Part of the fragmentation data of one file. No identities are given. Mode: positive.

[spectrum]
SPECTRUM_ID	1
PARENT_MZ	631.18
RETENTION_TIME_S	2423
idx  peak_mz  Rel. Int.
1  419.377  11
2  443.161  11
3  451.179  14
4  458.723  15
5  469.310  11
6  482.403  11
7  483.282  10
8  484.320  23
9  498.210  17
10  500.327  15
11  502.111  13
12  557.438  13
13  568.231  11
14  570.434  11
15  586.361  12
16  587.317  11
17  595.162  16
18  612.387  74
19  613.369  100
20  614.380  32
21  621.054  30
22  622.076  21

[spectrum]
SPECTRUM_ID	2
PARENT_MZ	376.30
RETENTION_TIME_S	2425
idx  peak_mz  Rel. Int.
1  147.126  10
2  228.176  10
3  229.284  11
4  242.908  17
5  255.119  10
6  258.104  10
7  260.283  30
8  261.213  11
9  285.249  11
10  286.312  13
11  315.050  73
12  316.017  16
13  317.131  10
14  329.041  10
15  330.185  13
16  332.201  11
17  339.369  12
18  345.210  10
19  357.233  100
20  358.323  75
21  359.316  19
22  367.007  19

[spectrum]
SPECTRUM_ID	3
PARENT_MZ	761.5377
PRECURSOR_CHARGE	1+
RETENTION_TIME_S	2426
idx  peak_mz  Rel. Int.
1  419.302  15
2  508.107  21
3  508.988  22
4  527.339  28
5  589.167  40
6  589.789  21
7  629.264  15
8  630.349  15
9  640.327  23
10  641.444  25
11  646.387  16
12  671.159  15
13  680.592  38
14  687.218  17
15  700.363  16
16  701.099  20
17  716.486  16
18  725.409  18
19  731.223  16
20  742.298  64
21  743.391  100
22  744.383  46

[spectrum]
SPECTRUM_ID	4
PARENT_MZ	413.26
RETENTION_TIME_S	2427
idx  peak_mz  Rel. Int.
1  171.114  9
2  189.149  9
3  212.199  17
4  241.115  11
5  292.233  13
6  293.163  12
7  299.064  19
8  301.098  100
9  302.194  15
10  322.368  13
11  323.298  11
12  324.285  11
13  352.265  28
14  353.185  33
15  368.173  12
16  394.242  50
17  395.233  40
18  396.212  25
19  397.380  8
20  403.152  16
21  404.072  22
22  404.941  17

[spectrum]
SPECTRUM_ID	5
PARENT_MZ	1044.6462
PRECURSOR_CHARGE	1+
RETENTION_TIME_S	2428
idx  peak_mz  Rel. Int.
1  391.362  15
2  463.375  38
3  481.325  12
4  594.490  25
5  595.525  6
6  693.512  19
7  707.501  90
8  708.494  15
9  728.512  25
10  800.478  100
11  801.615  19
12  814.465  23
13  818.627  6
14  931.570  43
15  932.618  8
16  945.531  12
17  946.662  7
18  972.668  25
19  1016.620  18
20  1025.480  7
21  1026.624  37
22  1027.625  12

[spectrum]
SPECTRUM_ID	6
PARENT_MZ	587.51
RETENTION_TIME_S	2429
idx  peak_mz  Rel. Int.
1  245.143  12
2  365.276  15
3  407.274  11
4  415.468  18
5  416.937  21
6  424.226  100
7  425.265  32
8  455.223  11
9  456.243  15
10  467.130  13
11  476.250  16
12  498.274  14
13  507.236  21
14  527.132  38
15  528.141  12
16  529.481  11
17  542.452  14
18  568.376  59
19  569.370  75
20  570.369  28
21  578.029  18
22  579.269  22

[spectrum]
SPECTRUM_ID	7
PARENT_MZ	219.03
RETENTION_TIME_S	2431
idx  peak_mz  Rel. Int.
1  129.090  20
2  130.100  6
3  132.104  4
4  159.143  7
5  163.118  2
6  172.164  3
7  174.051  2
8  175.130  10
9  177.181  2
10  183.171  4
11  184.120  8
12  191.092  3
13  197.806  5
14  200.153  59
15  201.249  100
16  202.091  2
17  207.030  5

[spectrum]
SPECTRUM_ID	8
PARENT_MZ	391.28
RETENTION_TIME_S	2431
idx  peak_mz  Rel. Int.
1  149.067  100
2  167.124  23
3  173.191  12
4  244.221  12
5  260.778  29
6  271.272  15
7  272.225  14
8  275.231  12
9  276.259  13
10  279.234  29
11  300.306  16
12  301.296  28
13  330.327  16
14  331.113  32
15  345.349  16
16  347.212  13
17  355.375  20
18  372.233  47
19  373.222  100
20  374.163  49
21  381.959  42
22  382.860  30

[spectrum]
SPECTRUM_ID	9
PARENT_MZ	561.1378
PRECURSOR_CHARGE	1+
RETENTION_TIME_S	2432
idx  peak_mz  Rel. Int.
1  219.249  10
2  380.223  20
3  389.318  11
4  398.249  15
5  429.351  18
6  440.210  12
7  443.234  12
8  445.479  14
9  446.305  15
10  447.325  13
11  471.178  16
12  494.449  14
13  499.752  16
14  502.912  10
15  514.565  11
16  515.834  15
17  530.410  13
18  542.286  100
19  543.267  69
20  544.226  18
21  551.179  46
22  551.926  19

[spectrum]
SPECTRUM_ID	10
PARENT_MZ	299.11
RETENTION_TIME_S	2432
idx  peak_mz  Rel. Int.
1  136.052  14
2  179.039  8
3  208.123  27
4  209.056  5
5  210.134  15
6  211.100  83
7  217.003  5
8  225.137  32
9  226.163  20
10  230.044  6
11  239.184  8
12  253.173  7
13  254.209  15
14  271.119  100
15  272.175  15
16  280.223  22
17  281.196  26
18  282.104  12
19  283.110  5
20  289.157  8
21  289.955  14
22  290.776  8

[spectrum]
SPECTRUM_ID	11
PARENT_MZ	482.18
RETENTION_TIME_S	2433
idx  peak_mz  Rel. Int.
1  270.289  18
2  272.245  14
3  312.254  17
4  319.171  42
5  326.402  16
6  340.340  20
7  354.300  26
8  361.080  13
9  369.372  18
10  382.407  17
11  396.467  21
12  413.050  15
13  421.298  23
14  423.117  14
15  424.773  16
16  437.251  25
17  438.385  17
18  463.337  100
19  464.347  40
20  465.277  19
21  472.032  31
22  473.000  25

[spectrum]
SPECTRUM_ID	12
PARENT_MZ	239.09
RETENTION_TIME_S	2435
idx  peak_mz  Rel. Int.
1  111.083  66
2  123.019  63
3  153.189  21
4  166.148  15
5  168.169  13
6  177.199  13
7  178.141  17
8  179.171  43
9  181.154  14
10  191.186  27
11  192.186  36
12  193.099  58
13  194.157  80
14  195.122  56
15  197.150  17
16  199.964  18
17  201.001  12
18  210.206  14
19  210.928  12
20  220.105  100
21  221.068  89
22  222.083  58

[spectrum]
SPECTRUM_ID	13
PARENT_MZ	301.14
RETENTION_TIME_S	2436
idx  peak_mz  Rel. Int.
1  186.157  20
2  200.245  16
3  210.171  22
4  211.019  16
5  212.176  27
6  226.260  15
7  228.098  19
8  238.251  12
9  239.209  13
10  245.087  100
11  254.305  16
12  255.225  39
13  256.266  23
14  266.130  18
15  269.799  17
16  271.182  24
17  272.119  37
18  273.167  14
19  277.080  17
20  282.266  58
21  283.173  79
22  284.135  52

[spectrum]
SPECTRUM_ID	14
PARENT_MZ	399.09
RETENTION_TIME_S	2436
idx  peak_mz  Rel. Int.
1  250.212  80
2  251.156  11
3  265.161  20
4  283.222  10
5  284.219  10
6  298.199  49
7  299.269  14
8  309.310  27
9  310.293  12
10  331.162  10
11  336.322  25
12  337.387  10
13  338.173  18
14  339.028  19
15  353.147  10
16  354.224  25
17  355.156  13
18  380.290  100
19  381.271  81
20  382.312  35
21  389.026  32
22  389.976  45

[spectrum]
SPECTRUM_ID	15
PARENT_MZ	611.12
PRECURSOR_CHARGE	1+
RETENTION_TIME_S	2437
idx  peak_mz  Rel. Int.
1  267.016  9
2  323.234  10
3  355.112  30
4  367.286  12
5  448.213  12
6  463.328  10
7  481.269  8
8  490.203  10
9  491.219  9
10  495.361  12
11  497.273  13
12  550.217  23
13  551.213  9
14  553.085  8
15  565.719  11
16  566.441  12
17  574.198  10
18  582.312  9
19  592.322  100
20  593.394  33
21  601.115  31
22  602.143  10

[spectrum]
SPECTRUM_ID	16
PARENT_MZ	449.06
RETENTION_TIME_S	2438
idx  peak_mz  Rel. Int.
1  223.028  59
2  329.075  17
3  357.864  31
4  358.971  18
5  365.243  15
6  381.029  62
7  388.079  27
8  389.135  31
9  402.380  20
10  403.062  99
11  404.277  14
12  412.108  17
13  413.197  12
14  418.404  9
15  420.335  11
16  430.177  87
17  431.247  100
18  432.187  24
19  439.017  49
20  440.075  22
21  440.870  10
22  441.709  9

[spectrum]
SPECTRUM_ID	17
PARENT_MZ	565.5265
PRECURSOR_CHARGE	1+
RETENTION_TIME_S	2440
idx  peak_mz  Rel. Int.
1  444.118  16
2  445.108  16
3  474.983  15
4  475.912  21
5  478.693  17
6  494.171  15
7  497.023  15
8  500.191  15
9  504.101  19
10  505.021  52
11  506.019  15
12  519.374  13
13  520.276  14
14  521.222  16
15  521.967  17
16  530.217  15
17  546.279  97
18  547.205  100
19  548.025  49
20  548.636  19
21  555.593  17
22  556.636  18

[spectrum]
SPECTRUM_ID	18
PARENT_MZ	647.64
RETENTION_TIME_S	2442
idx  peak_mz  Rel. Int.
1  416.099  14
2  417.192  10
3  500.242  11
4  515.323  13
5  527.269  73
6  528.210  19
7  529.428  11
8  531.299  22
9  533.226  17
10  556.322  16
11  557.378  15
12  586.418  9
13  587.384  11
14  602.308  16
15  603.453  12
16  611.366  12
17  624.340  10
18  628.308  67
19  629.296  100
20  630.392  28
21  637.572  26
22  638.991  13

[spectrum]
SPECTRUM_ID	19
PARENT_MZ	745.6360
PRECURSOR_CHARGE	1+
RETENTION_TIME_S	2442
idx  peak_mz  Rel. Int.
1  403.222  12
2  527.246  16
3  613.321  22
4  625.213  17
5  629.128  21
6  630.356  13
7  631.465  11
8  645.460  14
9  655.182  25
10  662.519  15
11  683.042  18
12  685.552  15
13  698.651  17
14  699.703  16
15  700.388  13
16  708.601  15
17  709.687  32
18  714.796  13
19  726.418  71
20  727.433  100
21  728.485  32
22  735.785  20

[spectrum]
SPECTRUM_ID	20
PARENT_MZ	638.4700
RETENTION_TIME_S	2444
idx  peak_mz  Rel. Int.
1  429.083  13
2  457.441  11
3  475.249  11
4  491.355  13
5  517.161  10
6  518.209  11
7  527.210  44
8  549.188  11
9  569.844  12
10  570.925  10
11  577.177  12
12  578.210  11
13  591.237  17
14  592.132  13
15  593.285  15
16  601.364  12
17  602.158  10
18  619.281  81
19  620.290  100
20  621.365  22
21  628.327  19
22  629.098  14

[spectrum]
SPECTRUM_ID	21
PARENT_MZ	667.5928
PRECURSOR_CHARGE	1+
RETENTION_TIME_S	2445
idx  peak_mz  Rel. Int.
1  429.099  24
2  486.170  13
3  487.177  11
4  527.246  84
5  528.250  13
6  547.260  10
7  549.231  12
8  552.371  10
9  553.305  11
10  576.186  11
11  577.189  12
12  606.262  14
13  606.925  10
14  621.165  10
15  622.195  13
16  630.294  12
17  631.188  17
18  648.247  64
19  649.250  100
20  650.255  44
21  657.609  12
22  658.635  12

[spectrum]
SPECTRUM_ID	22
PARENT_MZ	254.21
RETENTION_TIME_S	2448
idx  peak_mz  Rel. Int.
1  165.166  4
2  166.119  8
3  167.114  4
4  182.134  5
5  191.233  3
6  193.142  4
7  194.185  100
8  197.232  6
9  207.082  44
10  208.131  12
11  209.092  6
12  210.063  8
13  211.149  6
14  212.194  9
15  220.211  8
16  222.267  6
17  224.196  4
18  225.173  11
19  235.244  28
20  236.172  53
21  237.207  58
22  245.289  7

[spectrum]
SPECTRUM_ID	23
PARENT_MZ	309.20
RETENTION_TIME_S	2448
idx  peak_mz  Rel. Int.
1  140.103  3
2  203.189  4
3  216.168  4
4  219.217  4
5  221.213  9
6  225.261  18
7  234.193  7
8  239.276  4
9  241.063  4
10  249.021  20
11  251.276  4
12  255.186  3
13  262.064  3
14  263.992  23
15  264.926  18
16  273.241  27
17  290.164  19
18  291.225  100
19  292.301  7
20  300.293  8
21  300.965  6
22  302.685  3

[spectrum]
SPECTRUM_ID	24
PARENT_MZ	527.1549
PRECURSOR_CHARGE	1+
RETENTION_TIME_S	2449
idx  peak_mz  Rel. Int.
1  185.184  5
2  203.240  4
3  305.302  5
4  306.279  4
5  347.189  53
6  348.215  94
7  349.195  22
8  365.157  51
9  366.137  100
10  367.176  26
11  407.405  4
12  408.176  13
13  409.209  4
14  438.252  3
15  467.133  12
16  468.214  81
17  469.169  24
18  510.180  45
19  511.261  19
20  512.293  13
21  519.172  4
22  520.148  5

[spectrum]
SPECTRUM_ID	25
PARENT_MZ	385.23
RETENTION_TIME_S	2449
idx  peak_mz  Rel. Int.
1  203.173  43
2  204.091  36
3  205.100  19
4  265.117  10
5  269.320  13
6  272.165  11
7  273.152  19
8  287.201  50
9  294.301  15
10  295.217  13
11  324.238  21
12  325.135  34
13  339.081  14
14  340.221  21
15  341.139  12
16  366.255  68
17  367.202  100
18  368.171  27
19  375.063  18
20  376.078  31
21  377.019  11
22  378.262  14

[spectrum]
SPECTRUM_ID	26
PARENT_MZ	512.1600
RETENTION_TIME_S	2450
idx  peak_mz  Rel. Int.
1  330.978  22
2  332.094  9
3  349.180  14
4  365.251  19
5  391.182  14
6  392.129  37
7  396.309  9
8  398.277  11
9  421.069  12
10  422.066  10
11  442.945  10
12  450.510  10
13  451.287  21
14  452.105  26
15  465.193  9
16  467.316  12
17  492.741  13
18  493.424  60
19  494.244  52
20  495.245  18
21  502.602  28
22  510.542  100

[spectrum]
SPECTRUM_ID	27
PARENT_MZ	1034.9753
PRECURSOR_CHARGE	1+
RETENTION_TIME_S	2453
idx  peak_mz  Rel. Int.
1  527.033  47
2  528.086  37
3  530.312  59
4  591.023  33
5  692.068  35
6  695.367  42
7  709.607  50
8  788.014  47
9  803.469  34
10  851.583  47
11  917.542  38
12  920.151  30
13  936.571  33
14  955.881  35
15  961.894  68
16  974.344  77
17  978.229  30
18  990.825  32
19  1015.437  100
20  1016.478  74
21  1017.443  64
22  1018.048  36

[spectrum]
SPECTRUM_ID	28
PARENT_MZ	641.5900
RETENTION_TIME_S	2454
idx  peak_mz  Rel. Int.
1  453.207  21
2  521.303  15
3  525.363  11
4  527.461  26
5  528.281  53
6  529.225  19
7  550.088  12
8  551.676  11
9  553.342  10
10  578.292  10
11  580.311  14
12  581.081  18
13  594.124  11
14  595.184  19
15  596.253  16
16  597.308  23
17  622.426  75
18  623.319  100
19  624.288  29
20  625.372  14
21  631.546  25
22  632.565  13

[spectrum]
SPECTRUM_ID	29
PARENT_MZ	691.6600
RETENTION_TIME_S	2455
idx  peak_mz  Rel. Int.
1  347.247  24
2  348.220  21
3  365.337  18
4  366.321  18
5  413.433  18
6  423.163  10
7  468.308  8
8  509.238  38
9  510.265  100
10  511.312  26
11  512.239  6
12  527.211  36
13  528.230  83
14  529.230  27
15  570.269  22
16  571.321  12
17  629.424  14
18  630.322  85
19  631.267  31
20  672.299  44
21  673.354  35
22  674.379  8

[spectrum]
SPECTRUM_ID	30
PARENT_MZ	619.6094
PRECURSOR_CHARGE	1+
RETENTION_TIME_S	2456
idx  peak_mz  Rel. Int.
1  282.295  20
2  283.335  13
3  338.397  45
4  473.248  11
5  492.356  13
6  500.233  10
7  501.113  18
8  509.368  18
9  530.223  12
10  531.286  11
11  560.108  21
12  561.101  26
13  575.098  21
14  576.213  17
15  577.351  17
16  585.052  15
17  591.166  10
18  602.288  60
19  603.138  100
20  604.202  39
21  611.575  26
22  612.381  13

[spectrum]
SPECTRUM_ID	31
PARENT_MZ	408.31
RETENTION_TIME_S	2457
idx  peak_mz  Rel. Int.
1  180.094  3
2  232.215  11
3  233.249  6
4  250.264  17
5  251.201  4
6  266.190  2
7  330.174  2
8  347.104  8
9  348.177  9
10  349.210  5
11  362.305  3
12  365.349  2
13  371.228  4
14  372.221  22
15  373.278  6
16  389.416  21
17  390.270  100
18  391.269  26
19  399.432  3

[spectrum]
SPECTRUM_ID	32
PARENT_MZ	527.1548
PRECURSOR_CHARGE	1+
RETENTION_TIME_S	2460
idx  peak_mz  Rel. Int.
1  185.105  4
2  203.236  3
3  305.124  5
4  347.172  93
5  348.232  11
6  365.166  100
7  366.219  11
8  407.304  4
9  428.197  5
10  467.190  60
11  468.237  10
12  509.175  24
13  510.240  6

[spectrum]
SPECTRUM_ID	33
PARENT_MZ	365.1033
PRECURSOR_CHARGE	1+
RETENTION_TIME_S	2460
idx  peak_mz  Rel. Int.
1  185.159  6
2  203.209  100
3  204.146  8
4  257.246  3
5  274.154  7
6  275.263  4
7  305.118  68
8  306.076  8
9  346.020  4
10  347.115  62
11  348.162  9
12  356.106  2

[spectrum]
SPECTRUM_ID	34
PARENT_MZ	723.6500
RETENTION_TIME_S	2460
idx  peak_mz  Rel. Int.
1  500.325  10
2  534.305  9
3  559.587  13
4  560.516  11
5  561.420  15
6  576.354  12
7  593.266  15
8  594.337  15
9  602.196  14
10  607.508  20
11  609.354  13
12  655.979  15
13  662.141  12
14  663.207  20
15  678.248  14
16  692.499  11
17  693.433  12
18  703.790  11
19  704.411  69
20  705.306  100
21  706.442  35
22  713.704  57

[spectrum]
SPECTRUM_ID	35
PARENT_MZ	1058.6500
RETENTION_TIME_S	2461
idx  peak_mz  Rel. Int.
1  391.352  13
2  463.284  37
3  481.389  8
4  594.428  22
5  595.504  4
6  671.666  6
7  707.467  90
8  708.602  12
9  716.582  5
10  742.580  23
11  743.648  6
12  814.503  100
13  815.513  21
14  832.585  10
15  945.641  40
16  946.606  11
17  960.693  5
18  986.605  22
19  987.791  7
20  1030.668  15
21  1040.693  17
22  1041.567  5

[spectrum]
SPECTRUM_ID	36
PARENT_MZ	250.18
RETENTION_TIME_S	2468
idx  peak_mz  Rel. Int.
1  161.160  9
2  181.139  7
3  182.136  7
4  189.003  100
5  190.036  50
6  191.146  35
7  193.079  7
8  200.195  17
9  203.238  18
10  204.037  29
11  205.067  15
12  206.083  17
13  207.092  18
14  209.101  12
15  213.877  13
16  215.046  8
17  223.189  7
18  231.153  59
19  232.166  59
20  233.077  24
21  234.023  9
22  243.726  12

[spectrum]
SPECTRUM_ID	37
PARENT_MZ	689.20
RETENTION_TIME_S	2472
idx  peak_mz  Rel. Int.
1  347.224  31
2  348.270  5
3  365.185  29
4  366.196  3
5  467.126  8
6  509.270  100
7  510.275  17
8  527.248  93
9  528.367  16
10  569.184  8
11  592.006  3
12  599.189  3
13  628.288  3
14  629.249  64
15  630.292  16
16  642.050  5
17  643.062  6
18  652.002  3
19  653.109  3
20  669.999  15
21  671.154  36
22  672.255  7

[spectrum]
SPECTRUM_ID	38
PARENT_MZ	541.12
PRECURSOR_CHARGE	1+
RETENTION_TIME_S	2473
idx  peak_mz  Rel. Int.
1  434.145  7
2  444.408  7
3  450.095  11
4  451.029  11
5  468.345  8
6  471.945  10
7  472.960  11
8  479.944  10
9  481.017  15
10  482.359  10
11  493.958  23
12  494.998  31
13  496.103  12
14  505.003  8
15  510.417  14
16  521.514  14
17  522.166  57
18  523.220  100
19  524.508  27
20  531.054  19
21  532.027  20
22  539.612  43

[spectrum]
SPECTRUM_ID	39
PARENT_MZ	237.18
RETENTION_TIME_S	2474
idx  peak_mz  Rel. Int.
1  107.148  3
2  121.165  4
3  145.115  15
4  149.116  5
5  159.165  15
6  161.204  27
7  173.205  5
8  175.163  3
9  177.168  8
10  180.165  7
11  181.233  3
12  191.152  20
13  193.220  5
14  195.076  4
15  195.953  3
16  199.913  5
17  201.203  100
18  209.135  4
19  216.010  3
20  218.064  8
21  219.118  64
22  220.132  4

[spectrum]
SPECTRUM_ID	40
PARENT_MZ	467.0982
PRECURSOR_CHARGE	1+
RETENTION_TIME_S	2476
idx  peak_mz  Rel. Int.
1  256.275  11
2  270.287  10
3  287.199  10
4  312.368  9
5  352.262  12
6  376.187  16
7  382.405  16
8  396.378  14
9  398.204  12
10  399.085  9
11  407.297  22
12  409.305  13
13  410.481  12
14  420.021  16
15  420.962  15
16  422.512  10
17  424.448  16
18  448.205  56
19  449.173  100
20  450.261  14
21  457.279  21
22  457.954  18

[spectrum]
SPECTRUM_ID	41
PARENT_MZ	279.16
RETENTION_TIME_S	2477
idx  peak_mz  Rel. Int.
1  149.106  38
2  189.945  18
3  203.062  16
4  205.167  100
5  210.061  21
6  211.165  13
7  219.141  12
8  221.180  6
9  231.292  10
10  232.055  19
11  233.098  16
12  235.212  43
13  236.261  8
14  237.168  7
15  243.121  5
16  251.304  6
17  258.186  5
18  260.204  32
19  261.201  63
20  262.199  7
21  269.063  13
22  270.084  22

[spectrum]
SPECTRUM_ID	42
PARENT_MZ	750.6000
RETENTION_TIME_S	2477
idx  peak_mz  Rel. Int.
1  545.614  7
2  630.956  9
3  631.822  10
4  660.135  11
5  668.772  10
6  681.726  9
7  682.886  10
8  685.865  12
9  689.371  17
10  690.283  11
11  691.364  10
12  703.794  15
13  704.950  15
14  705.897  22
15  706.858  7
16  720.759  11
17  727.981  9
18  731.810  100
19  732.969  35
20  733.904  10
21  740.472  22
22  741.855  12

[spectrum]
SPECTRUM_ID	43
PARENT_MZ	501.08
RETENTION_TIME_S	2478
idx  peak_mz  Rel. Int.
1  389.180  9
2  410.089  8
3  411.114  9
4  415.059  7
5  431.974  14
6  432.995  17
7  440.150  9
8  441.115  10
9  443.365  7
10  454.016  29
11  454.975  33
12  456.008  9
13  457.260  9
14  464.157  6
15  465.158  14
16  481.413  11
17  482.167  85
18  483.207  100
19  490.752  12
20  491.375  18
21  492.372  14
22  493.395  7

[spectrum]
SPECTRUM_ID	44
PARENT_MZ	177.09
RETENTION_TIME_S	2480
idx  peak_mz  Rel. Int.
1  107.121  4
2  121.146  12
3  135.175  4
4  149.055  100
5  159.145  11

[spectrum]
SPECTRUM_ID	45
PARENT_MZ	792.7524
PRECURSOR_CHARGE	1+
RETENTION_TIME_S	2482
idx  peak_mz  Rel. Int.
1  634.062  9
2  676.390  20
3  694.188  13
4  695.574  8
5  697.353  8
6  706.738  10
7  707.731  9
8  727.827  8
9  735.378  11
10  745.307  11
11  745.993  20
12  746.993  26
13  747.884  10
14  755.934  16
15  759.965  11
16  772.699  14
17  773.433  23
18  774.082  100
19  774.965  52
20  775.868  22
21  780.255  11
22  782.714  10

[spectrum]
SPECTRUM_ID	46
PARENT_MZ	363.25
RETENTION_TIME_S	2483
idx  peak_mz  Rel. Int.
1  149.169  23
2  226.235  15
3  227.086  50
4  246.896  27
5  251.215  12
6  272.140  100
7  281.156  36
8  294.082  14
9  295.025  20
10  302.239  13
11  303.139  20
12  305.242  36
13  316.050  16
14  317.071  43
15  318.092  15
16  319.063  26
17  320.042  11
18  324.026  15
19  344.119  58
20  345.056  100
21  346.146  41
22  353.370  24

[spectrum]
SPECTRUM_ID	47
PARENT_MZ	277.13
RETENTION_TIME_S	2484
idx  peak_mz  Rel. Int.
1  140.157  3
2  141.024  4
3  157.179  4
4  165.083  5
5  186.184  6
6  196.185  2
7  203.040  82
8  204.102  3
9  209.157  13
10  217.125  8
11  221.006  4
12  230.984  55
13  232.147  5
14  232.966  4
15  235.287  22
16  245.145  3
17  247.274  3
18  249.041  3
19  255.792  3
20  259.192  100
21  260.279  14
22  270.271  4

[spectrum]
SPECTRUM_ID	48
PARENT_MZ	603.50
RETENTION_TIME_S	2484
idx  peak_mz  Rel. Int.
1  512.859  8
2  530.354  5
3  535.067  10
4  535.962  7
5  539.038  7
6  539.931  6
7  556.212  15
8  556.966  32
9  558.028  17
10  559.193  5
11  567.042  11
12  568.016  7
13  575.561  6
14  582.114  6
15  584.281  31
16  585.013  100
17  585.960  41
18  586.827  11
19  591.666  7
20  593.333  14
21  594.152  15
22  595.090  8

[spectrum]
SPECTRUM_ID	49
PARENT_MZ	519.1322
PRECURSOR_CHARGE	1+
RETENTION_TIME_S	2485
idx  peak_mz  Rel. Int.
1  281.122  91
2  299.081  11
3  406.363  9
4  428.018  12
5  429.084  19
6  446.904  9
7  450.067  9
8  451.026  17
9  459.140  9
10  461.542  10
11  472.017  28
12  472.972  31
13  474.045  11
14  483.081  11
15  500.001  77
16  501.046  100
17  502.066  25
18  502.964  64
19  508.709  9
20  509.502  23
21  510.606  16
22  512.843  10

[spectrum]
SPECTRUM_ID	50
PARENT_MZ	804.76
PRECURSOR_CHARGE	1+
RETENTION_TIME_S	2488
idx  peak_mz  Rel. Int.
1  413.385  24
2  681.989  11
3  701.333  11
4  739.769  9
5  742.909  12
6  745.328  30
7  746.655  23
8  747.661  9
9  752.070  11
10  755.987  10
11  757.818  41
12  759.155  16
13  761.877  8
14  768.020  21
15  774.694  8
16  782.611  8
17  785.251  19
18  785.921  100
19  786.923  62
20  787.721  28
21  794.578  8
22  795.500  12

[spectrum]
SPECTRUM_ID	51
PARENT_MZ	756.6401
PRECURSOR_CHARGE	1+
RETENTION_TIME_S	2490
idx  peak_mz  Rel. Int.
1  594.289  9
2  641.215  12
3  669.725  11
4  674.884  13
5  691.121  13
6  693.011  15
7  695.144  9
8  697.158  11
9  699.310  15
10  709.276  20
11  710.017  38
12  710.907  14
13  711.706  25
14  712.816  11
15  720.793  10
16  725.318  10
17  732.839  14
18  737.376  28
19  738.021  100
20  738.979  81
21  746.318  10
22  749.303  10

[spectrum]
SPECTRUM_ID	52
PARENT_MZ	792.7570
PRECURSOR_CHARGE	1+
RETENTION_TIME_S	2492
idx  peak_mz  Rel. Int.
1  546.120  6
2  693.739  10
3  700.046  6
4  705.215  6
5  722.805  11
6  725.978  7
7  729.995  6
8  733.958  6
9  735.917  8
10  743.778  17
11  744.646  6
12  745.337  11
13  746.491  6
14  753.924  7
15  759.663  7
16  760.639  6
17  771.884  66
18  772.846  29
19  773.685  14
20  781.385  6
21  789.564  100
22  790.487  25

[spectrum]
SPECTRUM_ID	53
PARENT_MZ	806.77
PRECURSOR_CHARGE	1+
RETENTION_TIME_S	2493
idx  peak_mz  Rel. Int.
1  690.019  6
2  700.061  6
3  709.737  6
4  721.192  5
5  723.006  5
6  738.874  10
7  739.873  9
8  740.983  6
9  745.875  5
10  747.137  11
11  759.777  17
12  760.795  10
13  761.543  6
14  763.174  10
15  770.835  10
16  774.877  5
17  778.817  6
18  782.573  5
19  787.729  100
20  788.727  43
21  789.803  13
22  790.748  8

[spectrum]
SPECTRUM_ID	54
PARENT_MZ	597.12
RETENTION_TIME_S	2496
idx  peak_mz  Rel. Int.
1  461.041  7
2  481.123  5
3  501.138  6
4  506.397  10
5  515.340  10
6  528.228  35
7  529.155  13
8  536.025  5
9  536.968  11
10  539.234  5
11  549.973  35
12  550.991  44
13  552.204  8
14  560.905  9
15  564.790  6
16  566.198  6
17  573.599  7
18  577.917  55
19  578.890  100
20  580.052  17
21  586.692  6
22  587.567  15

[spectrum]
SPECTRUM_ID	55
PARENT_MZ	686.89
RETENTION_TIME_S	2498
idx  peak_mz  Rel. Int.
1  341.080  12
2  342.096  11
3  429.083  13
4  430.012  23
5  430.981  16
6  617.926  8
7  619.040  9
8  622.076  7
9  623.015  7
10  627.100  8
11  639.201  9
12  639.937  33
13  640.998  43
14  649.971  11
15  650.854  9
16  655.772  12
17  667.242  15
18  667.951  100
19  668.932  74
20  669.942  36
21  677.017  10
22  678.135  8

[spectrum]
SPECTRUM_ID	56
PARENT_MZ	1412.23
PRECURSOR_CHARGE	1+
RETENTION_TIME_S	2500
idx  peak_mz  Rel. Int.
1  1061.952  31
2  1069.421  68
3  1074.075  29
4  1078.089  33
5  1114.738  28
6  1191.753  28
7  1280.700  35
8  1294.559  45
9  1295.934  53
10  1297.201  66
11  1315.510  82
12  1351.719  38
13  1357.839  52
14  1364.714  38
15  1373.986  96
16  1375.439  96
17  1385.103  37
18  1387.607  40
19  1391.620  29
20  1392.725  44
21  1396.158  68
22  1410.067  100

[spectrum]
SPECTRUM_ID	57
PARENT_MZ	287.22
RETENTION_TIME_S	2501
idx  peak_mz  Rel. Int.
1  135.150  6
2  150.088  7
3  151.072  25
4  197.123  4
5  199.202  3
6  200.156  4
7  219.110  19
8  225.059  4
9  226.142  4
10  227.106  7
11  230.244  3
12  240.276  10
13  241.023  100
14  242.269  6
15  243.157  3
16  245.980  5
17  266.214  4
18  266.959  5
19  268.146  10
20  269.087  28
21  270.109  12
22  271.091  5

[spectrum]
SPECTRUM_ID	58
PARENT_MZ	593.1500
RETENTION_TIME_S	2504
idx  peak_mz  Rel. Int.
1  355.119  38
2  412.943  6
3  456.980  5
4  496.179  5
5  503.083  6
6  523.877  6
7  524.963  13
8  526.060  6
9  528.133  5
10  533.036  8
11  545.849  17
12  546.873  52
13  547.990  11
14  550.171  4
15  556.045  6
16  556.966  7
17  573.932  34
18  574.984  100
19  576.107  22
20  583.224  6
21  584.163  14
22  586.603  5

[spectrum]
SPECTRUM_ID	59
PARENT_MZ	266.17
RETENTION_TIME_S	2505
idx  peak_mz  Rel. Int.
1  135.109  12
2  145.126  8
3  149.179  2
4  158.989  6
5  175.127  2
6  205.003  100
7  206.141  8
8  207.166  6
9  218.998  18
10  220.025  5
11  220.975  6
12  222.116  3
13  222.983  4
14  225.097  4
15  229.269  3
16  245.237  3
17  247.057  16
18  248.054  16
19  249.120  16
20  251.179  3
21  257.194  7
22  257.861  4

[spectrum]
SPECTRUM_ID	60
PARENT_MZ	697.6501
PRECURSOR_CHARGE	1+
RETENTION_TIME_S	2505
idx  peak_mz  Rel. Int.
1  360.434  12
2  527.322  7
3  607.963  7
4  609.031  7
5  630.837  8
6  634.931  9
7  638.997  12
8  651.954  13
9  652.940  38
10  653.943  19
11  662.969  14
12  666.634  11
13  667.672  8
14  670.408  7
15  671.640  11
16  675.943  7
17  679.396  9
18  680.052  40
19  680.916  100
20  681.916  45
21  683.046  12
22  689.217  10

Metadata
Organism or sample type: Bacillus
Instrument: LTQ FT
Material: bacterial colony
Method: nanoDESI LTQ FT
Data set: MS/MS networking guided analysis of molecule and gene cluster families - Figure 1
Accession: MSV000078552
